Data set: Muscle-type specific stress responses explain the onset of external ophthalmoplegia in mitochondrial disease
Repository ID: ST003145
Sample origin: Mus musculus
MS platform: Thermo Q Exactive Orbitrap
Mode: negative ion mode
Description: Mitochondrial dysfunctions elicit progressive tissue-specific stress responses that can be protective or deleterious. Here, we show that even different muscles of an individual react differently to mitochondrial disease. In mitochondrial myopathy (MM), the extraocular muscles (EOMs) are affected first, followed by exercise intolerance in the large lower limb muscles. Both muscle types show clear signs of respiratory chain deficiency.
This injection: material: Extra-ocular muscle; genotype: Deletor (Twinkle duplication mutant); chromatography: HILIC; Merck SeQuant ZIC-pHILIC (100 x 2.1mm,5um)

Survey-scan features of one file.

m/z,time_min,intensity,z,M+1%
62.013,8.85,2.9e5,-,-
217.108,8.85,2.1e5,-,-
61.005,8.87,5.6e6,-,-
59.996,8.89,2.6e5,-,-
116.072,8.91,5.1e6,1,7
60.988,8.91,1.7e6,-,-
60.968,8.91,2.6e5,-,-
61.031,8.91,2.2e5,-,-
222.098,8.91,2.2e5,-,-
61.006,8.95,6.2e6,-,-
166.054,8.97,1.2e6,-,-
215.092,8.97,3.8e5,-,-
270.946,8.97,3.2e5,-,-
315.002,8.97,3.0e5,-,-
233.078,8.97,2.6e5,-,-
80.917,8.99,6.7e5,-,-
272.944,8.99,3.0e5,-,-
313.004,8.99,2.5e5,-,-
78.919,9.01,6.7e5,-,-
391.572,9.01,2.2e5,-,-
285.271,9.03,2.4e5,-,-
784.154,9.03,2.2e5,-,-
213.078,9.03,1.3e5,-,-
61.006,9.05,5.8e6,-,-
166.018,9.05,2.9e5,-,-
231.124,9.05,2.2e5,-,-
60.988,9.06,1.6e6,-,-
240.040,9.06,4.8e5,-,-
142.917,9.08,3.9e5,-,-
140.919,9.08,2.8e5,-,-
103.015,9.10,2.6e5,-,-
207.043,9.10,1.8e5,-,-
87.045,9.14,2.7e5,-,-
216.088,9.16,2.1e5,-,-
90.972,9.20,2.4e5,-,-
586.096,9.22,3.3e5,-,-
96.970,9.26,3.9e6,-,-
151.061,9.28,7.4e5,-,-
283.068,9.28,2.2e5,-,-
238.050,9.30,2.1e5,-,-
